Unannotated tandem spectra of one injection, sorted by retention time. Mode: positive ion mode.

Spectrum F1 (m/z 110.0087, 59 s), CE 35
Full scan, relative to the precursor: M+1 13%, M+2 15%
68.057 37%
68.982 43%
82.073 45%
86.993 100%
107.860 27%
107.943 27%

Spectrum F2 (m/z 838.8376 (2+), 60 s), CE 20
226.951 19%
362.926 20%
430.913 100%
498.901 42%
566.888 63%
634.876 28%
702.863 15%
770.850 7%
838.837 5%
906.825 5%

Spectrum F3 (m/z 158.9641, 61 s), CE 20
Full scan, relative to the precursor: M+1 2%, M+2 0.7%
90.976 100%

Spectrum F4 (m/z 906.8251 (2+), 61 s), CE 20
158.964 8%
226.951 49%
294.939 4%
362.926 42%
430.913 100%
498.901 99%
566.888 97%
567.891 3%
634.875 61%
702.862 42%
770.850 18%
838.837 15%
906.824 17%
974.811 12%
1042.798 10%
1110.785 7%
1178.771 4%

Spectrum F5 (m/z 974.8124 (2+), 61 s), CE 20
158.964 10%
226.951 58%
362.926 25%
430.913 74%
498.901 41%
566.888 100%
634.876 65%
702.863 68%
770.850 32%
838.837 19%
906.824 20%
974.812 19%
1008.805 5%
1042.799 20%
1110.786 17%
1178.772 13%
1246.761 8%
1314.748 4%

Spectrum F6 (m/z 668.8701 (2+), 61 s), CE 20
90.976 7%
158.964 17%
226.951 100%
294.939 6%
362.926 48%
430.913 69%
498.901 30%
566.888 37%
634.875 26%
702.862 28%
770.849 12%
838.836 4%

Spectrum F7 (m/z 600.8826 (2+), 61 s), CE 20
90.976 8%
158.964 18%
226.951 100%
294.939 6%
362.926 48%
430.913 69%
498.901 24%
566.888 27%
634.875 12%
702.862 10%

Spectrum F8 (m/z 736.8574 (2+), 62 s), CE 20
158.964 18%
226.951 100%
294.939 6%
362.926 49%
430.913 72%
431.917 4%
498.901 33%
566.888 44%
567.891 3%
634.875 33%
702.862 45%
703.866 4%
770.849 32%
771.852 3%
838.836 20%
906.823 9%

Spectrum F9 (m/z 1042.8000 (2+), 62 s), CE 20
158.964 16%
226.951 100%
362.926 34%
430.914 54%
498.901 43%
566.888 61%
634.876 77%
702.863 83%
770.850 55%
838.837 32%
906.825 26%
974.812 29%
1042.799 38%
1076.793 12%
1110.786 36%
1178.774 28%
1246.762 22%
1314.748 15%

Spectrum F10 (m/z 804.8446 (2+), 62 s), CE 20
158.964 17%
226.952 100%
294.939 6%
362.926 45%
430.914 65%
498.901 28%
566.888 37%
634.876 33%
702.863 48%
703.866 4%
770.850 43%
771.854 3%
838.837 38%
906.824 26%
974.812 13%
1042.799 7%

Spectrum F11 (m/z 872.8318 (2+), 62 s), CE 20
158.964 16%
226.951 100%
294.939 5%
362.926 42%
430.914 59%
498.901 25%
566.888 33%
634.876 29%
702.863 45%
770.850 44%
838.837 43%
906.824 41%
974.812 28%
1042.799 20%
1110.785 12%
1178.771 6%

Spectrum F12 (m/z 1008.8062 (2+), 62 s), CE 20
158.964 16%
226.951 100%
362.926 36%
430.914 44%
498.901 18%
566.888 22%
634.876 18%
702.863 28%
770.850 27%
838.837 29%
906.825 33%
974.812 29%
1042.799 34%
1110.786 35%
1178.773 29%
1246.761 22%
1314.747 14%
1382.735 7%

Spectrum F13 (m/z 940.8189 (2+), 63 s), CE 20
158.964 18%
226.951 100%
294.939 5%
362.926 38%
430.914 49%
498.901 21%
566.888 28%
634.876 21%
702.863 34%
770.850 35%
838.837 36%
906.825 41%
974.812 32%
975.815 4%
1042.799 31%
1110.786 28%
1178.773 18%
1246.762 9%

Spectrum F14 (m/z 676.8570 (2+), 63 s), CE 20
158.964 16%
174.938 12%
226.951 93%
242.925 100%
310.913 10%
362.926 54%
378.900 40%
430.913 87%
446.887 47%
498.901 41%
514.874 18%
566.888 55%
582.862 24%
634.875 40%
650.849 15%
702.862 48%
718.836 15%
770.849 24%

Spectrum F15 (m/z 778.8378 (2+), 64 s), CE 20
226.951 94%
242.925 100%
362.926 46%
378.900 40%
430.914 71%
446.888 47%
498.901 32%
514.875 18%
566.888 48%
582.862 24%
634.876 47%
650.850 21%
702.863 66%
718.837 27%
770.850 63%
786.824 24%
838.837 45%
906.825 31%

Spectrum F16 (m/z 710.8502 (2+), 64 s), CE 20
158.964 16%
226.951 85%
242.925 100%
362.926 46%
378.900 38%
430.913 76%
446.887 49%
498.901 39%
514.874 20%
566.888 50%
582.862 23%
634.875 49%
650.849 19%
702.862 55%
718.836 19%
770.849 39%
786.823 13%
838.836 19%

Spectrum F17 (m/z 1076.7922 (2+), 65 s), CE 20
158.964 14%
226.951 100%
362.926 36%
430.914 43%
498.901 17%
566.888 19%
634.876 15%
702.863 23%
770.850 25%
838.838 26%
906.825 27%
974.812 23%
1042.799 28%
1110.786 36%
1178.773 31%
1246.761 29%
1314.748 21%
1382.734 14%

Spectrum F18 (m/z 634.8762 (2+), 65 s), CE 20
90.976 3%
158.964 8%
226.951 100%
294.939 9%
362.926 99%
430.914 86%
498.901 13%
566.888 9%
634.876 5%
702.863 3%

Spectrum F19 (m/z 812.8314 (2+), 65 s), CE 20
226.951 97%
242.925 100%
362.926 45%
378.900 38%
430.913 62%
446.887 42%
498.901 31%
566.888 43%
582.862 23%
634.875 39%
702.862 64%
718.837 28%
770.850 63%
786.824 26%
838.837 57%
854.810 21%
906.824 45%
974.811 22%

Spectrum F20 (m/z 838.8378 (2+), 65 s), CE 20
226.951 19%
362.926 20%
430.913 100%
498.901 41%
566.888 63%
634.875 28%
702.863 14%
770.850 7%
838.837 5%
906.824 4%

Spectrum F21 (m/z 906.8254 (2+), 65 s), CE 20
158.964 6%
226.951 36%
362.926 39%
430.913 100%
498.901 99%
566.888 95%
567.891 4%
634.875 58%
702.862 37%
770.850 14%
838.837 10%
906.824 11%
974.811 8%
1042.799 7%
1110.787 4%

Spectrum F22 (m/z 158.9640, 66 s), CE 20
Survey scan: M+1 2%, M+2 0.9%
90.976 100%

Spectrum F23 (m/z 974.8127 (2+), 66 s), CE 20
158.964 4%
226.951 25%
362.926 16%
430.913 66%
498.901 40%
566.888 100%
634.875 62%
702.862 62%
770.849 20%
838.837 8%
906.825 7%
974.810 6%
1042.798 6%
1110.786 5%
1178.774 4%

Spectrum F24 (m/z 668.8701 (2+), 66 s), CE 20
90.976 9%
158.964 19%
226.951 100%
294.939 6%
362.926 52%
430.913 69%
464.806 7%
486.809 5%
498.901 26%
516.818 5%
532.795 13%
554.796 24%
566.888 33%
600.786 4%
622.784 16%
634.875 20%
702.862 26%
770.850 13%

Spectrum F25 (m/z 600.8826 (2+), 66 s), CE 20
90.977 10%
158.964 23%
226.952 100%
294.939 6%
328.832 5%
338.860 7%
362.926 44%
396.819 6%
430.913 61%
448.832 4%
464.806 18%
486.809 7%
498.901 21%
532.794 13%
554.797 5%
566.888 25%
634.875 10%
702.862 8%

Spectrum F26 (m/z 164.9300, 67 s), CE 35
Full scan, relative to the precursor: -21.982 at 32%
62.982 100%

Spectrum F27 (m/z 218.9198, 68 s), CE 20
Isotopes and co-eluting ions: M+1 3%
82.945 100%
90.976 26%

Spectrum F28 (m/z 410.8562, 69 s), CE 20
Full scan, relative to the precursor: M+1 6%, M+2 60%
54.040 22%
80.948 35%
112.895 35%
114.893 36%
169.986 31%
177.025 100%
283.069 66%
306.822 30%
360.793 29%

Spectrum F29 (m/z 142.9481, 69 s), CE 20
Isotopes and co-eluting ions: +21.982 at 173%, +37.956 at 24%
43.018 4%
55.054 4%
69.070 4%
82.945 100%
87.091 4%
97.065 4%
124.937 91%
142.948 50%

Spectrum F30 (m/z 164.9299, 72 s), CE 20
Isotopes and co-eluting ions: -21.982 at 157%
62.982 79%
69.033 2%
164.930 100%

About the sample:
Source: Homo sapiens
Mass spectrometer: Thermo Orbitrap Fusion Lumos Tribrid
Sample: material: CAR-T cells; method: reversed-phase positive mode; treatment: untreated control; health: leukemia, short-term responder to CD19 CAR T therapy; outcome: Short term responders
Study: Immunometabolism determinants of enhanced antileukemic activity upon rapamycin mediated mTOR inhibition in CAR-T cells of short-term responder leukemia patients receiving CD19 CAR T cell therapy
